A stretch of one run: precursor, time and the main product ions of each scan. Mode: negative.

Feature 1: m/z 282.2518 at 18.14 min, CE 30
peak_list = {282.252: 100, 234.388: 7, 201.027: 8, 177.645: 6, 173.142: 6, 127.506: 7, 53.720: 7, 53.492: 6}

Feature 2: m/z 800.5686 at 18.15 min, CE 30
peak_list = {536.371: 4, 339.326: 32, 309.279: 5, 295.264: 3, 281.248: 100, 140.012: 3}

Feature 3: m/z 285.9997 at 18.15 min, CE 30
peak_list = {83.931: 15, 78.927: 15, 59.014: 100}

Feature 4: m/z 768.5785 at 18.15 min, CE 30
peak_list = {158.975: 67, 100.933: 100}

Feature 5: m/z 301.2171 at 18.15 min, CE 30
peak_list = {301.215: 23, 160.849: 18, 121.030: 38, 59.014: 100}

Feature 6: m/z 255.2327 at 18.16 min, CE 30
peak_list = {255.233: 100, 173.045: 1}

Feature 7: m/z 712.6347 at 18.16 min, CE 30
peak_list = {653.622: 100, 652.617: 26, 288.242: 12, 102.486: 12}

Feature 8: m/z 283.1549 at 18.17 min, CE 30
peak_list = {283.158: 58, 201.025: 100}

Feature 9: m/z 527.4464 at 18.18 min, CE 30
peak_list = {527.448: 100, 392.459: 8, 153.097: 8, 121.029: 13, 61.988: 9}

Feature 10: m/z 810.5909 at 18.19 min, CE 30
peak_list = {217.094: 17, 158.976: 55, 126.636: 20, 100.933: 100}

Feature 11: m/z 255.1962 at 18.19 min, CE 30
peak_list = {255.233: 100, 255.199: 6, 255.087: 1}

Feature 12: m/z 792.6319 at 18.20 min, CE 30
peak_list = {608.010: 40, 203.258: 34, 141.017: 100, 118.061: 34}

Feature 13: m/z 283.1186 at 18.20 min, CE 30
peak_list = {283.347: 1, 283.264: 100, 283.198: 1, 282.251: 2}

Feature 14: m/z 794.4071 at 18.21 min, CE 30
peak_list = {442.143: 28, 442.021: 24, 172.776: 28, 141.017: 100, 121.614: 25, 119.798: 25}

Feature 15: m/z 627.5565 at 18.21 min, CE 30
peak_list = {344.944: 100, 96.868: 90, 84.101: 80, 82.049: 81}

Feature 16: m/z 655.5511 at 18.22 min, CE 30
peak_list = {567.619: 90, 516.918: 92, 489.005: 95, 447.309: 86, 442.244: 89, 431.334: 83, 413.876: 98, 393.675: 81, 391.397: 82, 342.664: 76, 339.123: 79, 336.966: 79, 329.177: 80, 313.337: 91, 309.823: 90, 284.726: 82, 269.702: 83, 258.249: 88, 256.939: 91, 255.717: 76, 244.831: 82, 238.070: 83, 234.906: 72, 232.256: 79, 226.169: 100, 177.213: 75, 166.964: 71, 150.805: 80, 145.124: 86, 140.895: 85, 119.138: 82, 101.976: 71, 95.879: 81, 89.111: 78, 83.994: 84, 74.934: 86}

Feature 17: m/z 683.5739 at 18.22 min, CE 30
peak_list = {665.628: 23, 623.592: 47, 453.416: 58, 452.412: 47, 441.413: 82, 440.414: 50, 438.399: 19, 437.657: 17, 398.371: 92, 398.313: 16, 397.372: 100, 396.391: 31, 352.367: 45, 351.364: 44, 270.243: 22, 253.217: 16, 241.218: 22, 75.961: 34, 71.949: 15}

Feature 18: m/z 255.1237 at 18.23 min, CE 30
peak_list = {255.124: 99, 173.046: 100}

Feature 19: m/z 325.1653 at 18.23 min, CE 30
peak_list = {3659.365: 33, 2750.575: 34, 1086.584: 32, 325.311: 100, 325.238: 32}

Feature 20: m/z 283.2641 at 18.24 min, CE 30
peak_list = {283.264: 100, 201.025: 1}

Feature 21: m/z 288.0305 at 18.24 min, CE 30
peak_list = {227.973: 15, 203.973: 11, 185.963: 5, 59.014: 100}

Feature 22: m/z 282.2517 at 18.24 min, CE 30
peak_list = {282.252: 100, 201.025: 10, 98.103: 6, 67.084: 7}

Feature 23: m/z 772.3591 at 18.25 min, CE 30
peak_list = {650.610: 80, 602.586: 5, 408.383: 5, 337.350: 3, 254.249: 3, 121.029: 100}

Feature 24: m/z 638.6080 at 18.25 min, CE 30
peak_list = {638.616: 100, 620.599: 6, 616.301: 3, 394.368: 7, 369.337: 5, 323.334: 5, 286.275: 9, 254.248: 4, 204.208: 3, 115.091: 3, 70.957: 5}

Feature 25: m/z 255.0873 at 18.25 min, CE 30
peak_list = {172.958: 100}

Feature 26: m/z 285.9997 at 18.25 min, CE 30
peak_list = {199.993: 26, 167.050: 28, 59.014: 100, 54.077: 28}

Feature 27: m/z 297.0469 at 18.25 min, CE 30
peak_list = {297.048: 100, 159.952: 27, 121.030: 33, 93.021: 24}

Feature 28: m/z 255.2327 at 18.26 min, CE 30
peak_list = {255.233: 100, 255.199: 5, 255.162: 1}

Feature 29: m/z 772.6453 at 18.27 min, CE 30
peak_list = {651.612: 10, 650.610: 72, 408.383: 5, 337.347: 3, 121.029: 100}

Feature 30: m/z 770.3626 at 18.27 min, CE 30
peak_list = {650.604: 29, 547.901: 12, 529.663: 12, 309.280: 28, 303.234: 63, 276.030: 12, 152.997: 15, 121.030: 33, 119.035: 100}

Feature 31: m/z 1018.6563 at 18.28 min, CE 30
peak_list = {589.153: 48, 283.263: 100, 206.369: 52}

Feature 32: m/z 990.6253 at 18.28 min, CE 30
peak_list = {255.233: 95, 245.475: 83, 228.283: 100, 199.915: 73, 109.170: 75}

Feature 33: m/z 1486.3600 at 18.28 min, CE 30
peak_list = {605.081: 98, 340.875: 100, 327.535: 90, 205.586: 89}

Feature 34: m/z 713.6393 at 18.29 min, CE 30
peak_list = {654.626: 6, 653.622: 100, 652.618: 13, 651.613: 8, 635.616: 3, 617.609: 4, 605.598: 3, 423.404: 8, 422.401: 4, 411.403: 11, 410.398: 8, 409.388: 4, 368.361: 4, 367.359: 4, 254.221: 4, 253.217: 5}

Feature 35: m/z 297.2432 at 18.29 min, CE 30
peak_list = {297.244: 100, 121.028: 8}

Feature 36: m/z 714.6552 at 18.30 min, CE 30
peak_list = {655.639: 5, 654.628: 100, 653.620: 17, 652.620: 9, 636.616: 5, 618.610: 6, 424.406: 8, 423.405: 9, 412.405: 9, 411.405: 10, 410.395: 7, 369.368: 3, 368.361: 7, 367.368: 4, 254.222: 4, 253.217: 7}

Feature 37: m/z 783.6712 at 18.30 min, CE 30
peak_list = {598.994: 41, 349.135: 34, 292.057: 36, 143.029: 35, 133.050: 41, 131.071: 48, 131.035: 100, 100.934: 56}

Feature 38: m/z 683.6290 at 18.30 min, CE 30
peak_list = {683.638: 100, 623.609: 50, 622.601: 16, 453.417: 7, 441.416: 8, 398.374: 14, 397.373: 10, 380.381: 11, 379.380: 6, 352.369: 8, 201.074: 5, 158.975: 5, 135.076: 6}

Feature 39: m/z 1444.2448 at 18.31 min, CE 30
peak_list = {1332.225: 82, 1292.115: 77, 954.320: 100, 161.764: 64}

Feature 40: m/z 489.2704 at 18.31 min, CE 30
peak_list = {164.850: 88, 116.928: 86, 99.888: 79, 59.014: 100}

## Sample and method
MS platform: Thermo Orbitrap ID-X Tribrid
Run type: pooled QC
Method: negative mode lipidomics, C18
This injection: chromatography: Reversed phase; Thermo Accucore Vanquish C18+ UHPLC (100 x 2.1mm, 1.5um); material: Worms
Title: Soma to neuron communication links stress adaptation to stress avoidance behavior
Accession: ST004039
